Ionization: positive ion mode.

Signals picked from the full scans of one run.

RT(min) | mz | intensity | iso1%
3.79 | 406.164 | 3.2e1 | -
3.79 | 743.211 | 2.5e1 | -
3.79 | 110.020 | 1.1e1 | -
3.79 | 100.508 | 1.0e1 | -
3.80 | 1216.211 | 8.1e0 | -
3.81 | 603.133 | 3.7e1 | -
3.81 | 461.101 | 1.2e1 | -
3.81 | 182.987 | 1.1e1 | -
3.82 | 130.968 | 4.1e1 | -
3.84 | 102.089 | 2.4e1 | -
3.84 | 115.963 | 1.8e1 | -
3.86 | 318.037 | 2.1e1 | -
3.86 | 410.195 | 1.3e1 | -
3.86 | 579.139 | 5.5e1 | -
3.86 | 608.111 | 4.8e1 | -
3.86 | 171.109 | 1.1e1 | -
3.87 | 675.107 | 1.6e1 | -
3.89 | 1130.317 | 2.6e1 | -
3.89 | 111.983 | 1.3e1 | -
3.90 | 618.066 | 3.8e1 | -
3.90 | 625.177 | 2.5e1 | -
3.90 | 234.089 | 1.3e1 | -
3.92 | 757.194 | 2.5e1 | -
3.92 | 186.953 | 1.9e1 | -
3.92 | 151.108 | 1.2e1 | -
3.92 | 209.151 | 5.1e1 | -
3.92 | 614.763 | 3.0e1 | -
3.92 | 626.149 | 1.1e1 | -
3.92 | 334.039 | 1.0e1 | -
3.92 | 706.104 | 8.0e0 | -
3.93 | 611.736 | 4.1e1 | -
3.93 | 669.087 | 1.8e1 | -
3.93 | 448.107 | 1.2e1 | -
3.94 | 633.143 | 5.3e1 | -
3.94 | 627.158 | 5.1e1 | -
3.94 | 645.174 | 1.9e1 | -
3.94 | 544.047 | 1.3e1 | -
3.97 | 177.055 | 1.1e1 | -
3.98 | 115.968 | 1.1e1 | -
4.02 | 154.999 | 1.8e1 | -
4.03 | 610.262 | 2.5e1 | -
4.03 | 227.166 | 1.3e1 | -
4.03 | 329.152 | 1.3e1 | -
4.03 | 475.237 | 9.1e0 | -
4.03 | 128.951 | 3.8e1 | -
4.03 | 155.070 | 2.2e1 | -
4.03 | 661.311 | 1.7e1 | -
4.03 | 112.012 | 1.6e1 | -
4.03 | 111.984 | 1.5e1 | -
4.03 | 100.509 | 1.3e1 | -
4.03 | 158.005 | 1.3e1 | -
4.03 | 110.017 | 1.1e1 | -
4.04 | 102.090 | 2.0e1 | -
4.04 | 112.960 | 1.4e1 | -
4.04 | 171.994 | 9.1e0 | -
4.05 | 186.958 | 2.9e1 | -
4.05 | 664.068 | 1.7e1 | -
4.06 | 145.932 | 9.1e0 | -
4.08 | 481.984 | 2.1e1 | -
4.09 | 293.065 | 4.2e1 | -
4.09 | 436.017 | 3.5e1 | -
4.09 | 304.168 | 3.0e1 | -
4.09 | 732.052 | 2.5e1 | -
4.09 | 431.243 | 1.4e1 | -
4.11 | 115.970 | 1.2e1 | -
4.12 | 447.094 | 3.5e1 | -
4.12 | 592.253 | 1.1e1 | -
4.13 | 151.042 | 5.4e1 | -
4.13 | 481.102 | 2.6e1 | -
4.13 | 786.062 | 1.2e1 | -
4.14 | 112.963 | 1.2e1 | -
4.14 | 543.055 | 1.2e1 | -
4.15 | 111.018 | 3.1e1 | -
4.16 | 1129.313 | 5.3e1 | -
4.16 | 665.079 | 3.0e1 | -
4.17 | 610.259 | 3.2e1 | -
4.17 | 330.547 | 3.1e1 | -
4.17 | 613.159 | 1.4e1 | -
4.19 | 409.214 | 2.0e1 | -
4.19 | 169.971 | 1.2e1 | -
4.19 | 611.158 | 5.1e1 | -
4.19 | 159.103 | 3.9e1 | -
4.19 | 156.974 | 9.1e0 | -
4.20 | 130.966 | 4.8e1 | -
4.20 | 757.213 | 2.7e1 | 56
4.21 | 111.019 | 3.2e1 | -
4.21 | 154.997 | 2.1e1 | -
4.23 | 597.173 | 2.2e1 | -
4.23 | 177.055 | 1.6e1 | -
4.23 | 110.018 | 1.5e1 | -
4.23 | 115.964 | 1.2e1 | -
4.23 | 100.503 | 8.1e0 | -
4.24 | 128.953 | 4.4e1 | -
4.25 | 610.265 | 3.6e1 | -
4.25 | 186.957 | 2.2e1 | -
4.25 | 158.003 | 1.5e1 | -
4.25 | 169.976 | 1.0e1 | -
4.25 | 111.985 | 1.6e1 | -
4.25 | 114.970 | 7.9e0 | -
4.26 | 332.112 | 1.0e1 | -
4.26 | 145.929 | 8.3e0 | -
4.27 | 633.124 | 4.6e1 | -
4.28 | 1189.312 | 3.5e1 | -
4.28 | 595.398 | 3.0e1 | -
4.28 | 530.054 | 1.0e1 | -
4.28 | 185.992 | 1.0e1 | -
4.29 | 1836.402 | 5.1e1 | 99
4.29 | 1784.491 | 5.0e1 | -
4.29 | 597.973 | 3.1e1 | -
4.29 | 738.080 | 2.9e1 | -
4.29 | 627.156 | 9.1e0 | -
4.30 | 652.088 | 2.1e1 | -
4.30 | 648.579 | 2.1e1 | -
4.30 | 690.100 | 1.4e1 | -
4.32 | 154.997 | 2.2e1 | -
4.33 | 279.173 | 3.1e1 | -
4.35 | 209.121 | 1.1e1 | -
4.36 | 115.966 | 1.4e1 | -
4.36 | 741.200 | 5.1e1 | -
4.37 | 111.985 | 1.6e1 | -
4.37 | 182.979 | 1.5e1 | -
4.37 | 110.017 | 1.4e1 | -
4.38 | 197.079 | 3.4e1 | -
4.38 | 112.021 | 1.5e1 | -
4.39 | 783.673 | 2.6e1 | -
4.39 | 573.089 | 1.5e1 | -
4.40 | 755.179 | 3.2e1 | -
4.40 | 484.230 | 2.6e1 | -
4.41 | 464.133 | 4.3e1 | -
4.42 | 373.249 | 3.0e1 | -
4.42 | 649.124 | 1.6e1 | -
4.42 | 285.169 | 1.0e1 | -
4.43 | 648.163 | 2.2e1 | -
4.43 | 559.046 | 2.1e1 | -
4.43 | 678.586 | 1.3e1 | -
4.44 | 647.149 | 4.8e1 | -
4.44 | 624.163 | 4.0e1 | -
4.47 | 158.004 | 1.1e1 | -
4.47 | 110.019 | 1.5e1 | -
4.48 | 155.002 | 2.2e1 | -
4.48 | 235.180 | 1.0e1 | -
4.49 | 102.089 | 2.1e1 | -
4.49 | 611.162 | 2.1e1 | -
4.50 | 484.257 | 1.2e1 | -
4.51 | 374.228 | 4.1e1 | -
4.52 | 130.968 | 4.7e1 | -
4.52 | 115.966 | 1.7e1 | -
4.52 | 158.002 | 1.2e1 | -
4.53 | 332.220 | 4.5e1 | -
4.53 | 654.146 | 2.5e1 | -
4.54 | 111.519 | 1.2e1 | -
4.56 | 102.092 | 2.7e1 | -
4.57 | 114.972 | 1.3e1 | -
4.58 | 147.047 | 1.2e1 | -
4.58 | 169.980 | 1.0e1 | -
4.58 | 609.185 | 3.5e1 | 59
4.59 | 186.955 | 3.0e1 | -
4.59 | 110.021 | 1.0e1 | -
4.60 | 143.120 | 1.7e1 | -
4.60 | 100.509 | 1.2e1 | -
4.61 | 611.166 | 2.0e1 | -
4.61 | 112.017 | 1.9e1 | -
4.62 | 356.223 | 2.9e1 | -
4.62 | 163.133 | 2.8e1 | -
4.62 | 285.176 | 1.7e1 | -
4.62 | 201.011 | 1.5e1 | -
4.63 | 110.017 | 1.4e1 | -
4.63 | 370.246 | 2.8e1 | -
4.64 | 115.968 | 1.0e1 | -
4.65 | 669.173 | 4.8e1 | -
4.65 | 137.059 | 3.8e1 | -
4.65 | 594.135 | 2.6e1 | -
4.65 | 359.153 | 1.8e1 | -
4.65 | 591.137 | 9.7e0 | -
4.66 | 201.005 | 1.0e1 | -
4.66 | 235.177 | 1.0e1 | -
4.67 | 158.002 | 1.3e1 | -
4.68 | 344.264 | 2.1e1 | -
4.68 | 375.005 | 1.9e1 | -
4.69 | 128.955 | 4.2e1 | -
4.70 | 115.965 | 1.4e1 | -
4.71 | 130.002 | 7.5e0 | -
4.72 | 110.020 | 1.2e1 | -
4.72 | 578.140 | 1.1e1 | -
4.74 | 831.224 | 2.9e1 | -
4.74 | 735.908 | 2.7e1 | -
4.75 | 128.951 | 4.4e1 | -
4.75 | 182.982 | 1.9e1 | -
4.75 | 736.399 | 1.6e1 | -
4.76 | 479.123 | 5.1e1 | -
4.76 | 111.019 | 4.6e1 | -
4.76 | 344.250 | 3.0e1 | -
4.76 | 159.964 | 1.3e1 | -
4.78 | 139.987 | 9.1e0 | -
4.78 | 408.177 | 8.1e0 | -
4.79 | 111.984 | 1.9e1 | -
4.79 | 285.172 | 1.1e1 | -
4.79 | 171.992 | 9.3e0 | -
4.79 | 111.519 | 8.1e0 | -
4.81 | 186.958 | 3.4e1 | -
4.81 | 158.000 | 1.3e1 | -
4.82 | 758.691 | 3.2e1 | -
4.82 | 821.246 | 1.3e1 | -
4.83 | 207.064 | 2.9e1 | -
4.83 | 112.019 | 1.9e1 | -
4.83 | 201.004 | 1.1e1 | -
4.85 | 678.092 | 3.2e1 | -
4.85 | 823.205 | 3.2e1 | -
4.85 | 857.144 | 2.3e1 | -
4.85 | 1571.421 | 3.6e1 | 78
4.85 | 209.145 | 1.1e1 | -
4.86 | 799.169 | 2.8e1 | -
4.86 | 797.149 | 1.5e1 | -
4.87 | 797.669 | 3.7e1 | 99
4.87 | 827.151 | 3.6e1 | -
4.87 | 783.153 | 2.4e1 | -
4.87 | 870.153 | 9.7e0 | -
4.88 | 793.195 | 5.0e1 | -
4.88 | 826.131 | 4.5e1 | -
4.88 | 1594.337 | 3.9e1 | 103
4.88 | 648.083 | 3.6e1 | -
4.88 | 1511.435 | 3.3e1 | -
4.88 | 827.121 | 2.7e1 | -
4.88 | 785.197 | 2.7e1 | -
4.88 | 414.065 | 2.0e1 | -
4.88 | 1566.336 | 1.3e1 | -
4.88 | 1210.222 | 1.2e1 | -
4.88 | 705.078 | 1.1e1 | -
4.89 | 413.066 | 4.3e1 | -
4.89 | 810.141 | 1.8e1 | -
4.89 | 1256.227 | 1.5e1 | -
4.89 | 341.143 | 8.1e0 | -
4.91 | 509.131 | 5.0e1 | -
4.92 | 463.132 | 2.1e1 | -
4.92 | 624.276 | 1.6e1 | -
4.94 | 321.054 | 1.1e1 | -
4.95 | 207.065 | 3.5e1 | -
4.96 | 111.983 | 2.0e1 | -
4.96 | 225.075 | 1.5e1 | -
4.97 | 114.968 | 1.1e1 | -
4.97 | 112.957 | 1.0e1 | -
4.99 | 186.955 | 3.1e1 | -
5.00 | 182.978 | 2.2e1 | -
5.01 | 672.194 | 2.7e1 | -
5.01 | 820.074 | 1.1e1 | -
5.02 | 511.246 | 1.1e1 | -
5.02 | 301.163 | 1.0e1 | -
5.03 | 569.318 | 4.4e1 | -
5.03 | 594.267 | 2.9e1 | -
5.03 | 569.827 | 2.8e1 | -
5.04 | 701.189 | 2.2e1 | -
5.04 | 493.131 | 1.5e1 | -
5.04 | 739.108 | 8.1e0 | -
5.05 | 110.020 | 1.6e1 | -
5.05 | 331.085 | 1.6e1 | -
5.06 | 100.509 | 1.2e1 | -
5.06 | 117.932 | 1.2e1 | -
5.07 | 111.980 | 1.3e1 | -
5.07 | 156.967 | 1.1e1 | -
5.08 | 139.995 | 1.1e1 | -
5.10 | 509.127 | 4.3e1 | -
5.10 | 154.994 | 2.6e1 | -
5.12 | 317.031 | 5.6e1 | -
5.12 | 307.102 | 3.9e1 | -
5.12 | 241.884 | 9.1e0 | -
5.12 | 789.250 | 8.1e0 | -
5.13 | 552.255 | 2.2e1 | -
5.13 | 112.955 | 1.1e1 | -
5.14 | 595.165 | 3.8e1 | -
5.14 | 351.068 | 1.5e1 | -
5.14 | 825.128 | 9.1e0 | -
5.15 | 802.218 | 4.8e1 | -
5.15 | 186.959 | 3.6e1 | -
5.15 | 787.202 | 3.1e1 | -
5.15 | 393.209 | 2.5e1 | -
5.15 | 157.998 | 1.9e1 | -
5.15 | 839.080 | 9.1e0 | -
5.16 | 201.008 | 1.6e1 | -
5.17 | 102.091 | 2.3e1 | -
5.17 | 147.045 | 8.1e0 | -
5.18 | 145.934 | 1.6e1 | -
5.19 | 154.998 | 2.2e1 | -
5.20 | 786.201 | 1.1e1 | -
5.21 | 110.022 | 1.4e1 | -
5.23 | 123.044 | 1.6e1 | -
5.24 | 114.974 | 1.1e1 | -
5.25 | 102.092 | 2.2e1 | -
5.28 | 741.192 | 1.8e1 | -
5.29 | 100.510 | 1.7e1 | -
5.29 | 354.090 | 4.5e1 | -
5.29 | 1530.317 | 3.3e1 | -
5.29 | 101.061 | 1.4e1 | -
5.29 | 876.134 | 1.3e1 | -
5.30 | 522.240 | 3.4e1 | 21
5.30 | 757.216 | 2.3e1 | -
5.30 | 332.087 | 2.0e1 | -
5.30 | 509.121 | 1.5e1 | -
5.31 | 522.257 | 4.1e1 | -
5.31 | 631.092 | 1.5e1 | -
5.31 | 610.058 | 1.1e1 | -
5.32 | 111.984 | 2.3e1 | -
5.32 | 112.015 | 2.1e1 | -
5.34 | 182.987 | 1.4e1 | -
5.34 | 845.206 | 3.9e1 | -
5.35 | 191.141 | 3.7e1 | -
5.35 | 195.138 | 3.3e1 | -
5.35 | 159.967 | 1.4e1 | -
5.35 | 139.988 | 1.1e1 | -
5.37 | 143.958 | 1.2e1 | -
5.40 | 171.992 | 1.1e1 | -
5.40 | 836.259 | 1.2e1 | -
5.42 | 114.973 | 1.1e1 | -
5.43 | 520.229 | 1.8e1 | -
5.43 | 201.003 | 1.3e1 | -
5.44 | 145.928 | 1.3e1 | -
5.45 | 182.974 | 2.5e1 | -
5.45 | 186.955 | 3.7e1 | -
5.45 | 719.216 | 2.6e1 | -
5.45 | 102.092 | 2.4e1 | -
5.45 | 209.079 | 1.3e1 | -
5.47 | 720.228 | 1.9e1 | -
5.47 | 492.125 | 1.3e1 | -
5.47 | 641.172 | 1.1e1 | -
5.47 | 661.209 | 1.1e1 | -
5.49 | 171.996 | 1.6e1 | -
5.50 | 100.509 | 1.6e1 | -
5.51 | 115.963 | 2.1e1 | -
5.51 | 154.997 | 3.5e1 | -
5.51 | 331.084 | 3.2e1 | -
5.51 | 655.180 | 1.8e1 | -
5.52 | 509.141 | 1.1e1 | -
5.53 | 671.199 | 2.9e1 | -
5.54 | 169.974 | 1.4e1 | -
5.56 | 715.200 | 1.9e1 | -
5.56 | 115.969 | 1.7e1 | -
5.57 | 111.516 | 8.3e0 | -
5.58 | 666.216 | 1.5e1 | -
5.58 | 139.992 | 1.0e1 | -
5.59 | 110.020 | 1.9e1 | -
5.61 | 117.958 | 1.0e1 | -
5.62 | 185.986 | 1.5e1 | -
5.64 | 186.959 | 3.8e1 | -
5.65 | 100.506 | 1.1e1 | -
5.67 | 493.133 | 2.7e1 | -
5.67 | 149.949 | 8.7e0 | -
5.68 | 437.154 | 1.5e1 | -
5.69 | 115.961 | 1.7e1 | -
5.71 | 159.965 | 1.5e1 | -
5.71 | 711.163 | 1.2e1 | -
5.72 | 100.510 | 1.6e1 | -
5.73 | 139.989 | 9.1e0 | -
5.77 | 213.150 | 5.0e1 | -
5.78 | 111.519 | 1.3e1 | -
5.78 | 332.085 | 1.7e1 | -
5.79 | 493.137 | 9.1e0 | -
5.80 | 185.980 | 1.2e1 | -
5.82 | 159.965 | 1.1e1 | -
5.83 | 155.001 | 2.9e1 | -
5.83 | 112.016 | 2.7e1 | -
5.83 | 169.983 | 1.3e1 | -
5.87 | 111.984 | 2.2e1 | -
5.87 | 1572.274 | 1.1e1 | -
5.89 | 201.009 | 1.6e1 | -
5.90 | 139.038 | 3.8e1 | -
5.90 | 114.969 | 1.4e1 | -
5.90 | 775.200 | 1.4e1 | -
5.91 | 1571.949 | 9.1e0 | -
5.93 | 143.963 | 9.2e0 | -
5.94 | 358.143 | 4.4e1 | -
5.94 | 689.202 | 1.9e1 | -
5.94 | 100.506 | 1.6e1 | -
5.94 | 159.968 | 1.1e1 | -
5.94 | 110.018 | 2.3e1 | -
5.94 | 745.192 | 1.3e1 | -
5.95 | 185.982 | 1.2e1 | -
5.97 | 115.968 | 2.1e1 | -
5.97 | 145.937 | 1.4e1 | -
5.98 | 186.957 | 4.1e1 | -
5.98 | 159.958 | 9.4e0 | -
6.00 | 211.133 | 5.1e1 | -
6.03 | 171.993 | 1.5e1 | -
6.03 | 114.965 | 1.0e1 | -
6.04 | 169.980 | 1.6e1 | -
6.05 | 155.001 | 2.6e1 | -
6.05 | 111.520 | 1.0e1 | -
6.06 | 660.201 | 2.2e1 | -
6.06 | 117.958 | 1.2e1 | -
6.07 | 659.208 | 5.1e1 | -
6.09 | 102.093 | 2.5e1 | -
6.09 | 149.954 | 1.0e1 | -
6.09 | 126.958 | 8.1e0 | -
6.10 | 158.003 | 1.2e1 | -
6.11 | 690.207 | 2.5e1 | -
6.11 | 169.972 | 1.9e1 | -
6.11 | 128.950 | 5.2e1 | -
6.14 | 139.982 | 1.2e1 | -
6.16 | 201.012 | 2.1e1 | -
6.16 | 114.971 | 1.5e1 | -
6.16 | 130.005 | 8.5e0 | -
6.18 | 159.966 | 1.2e1 | -
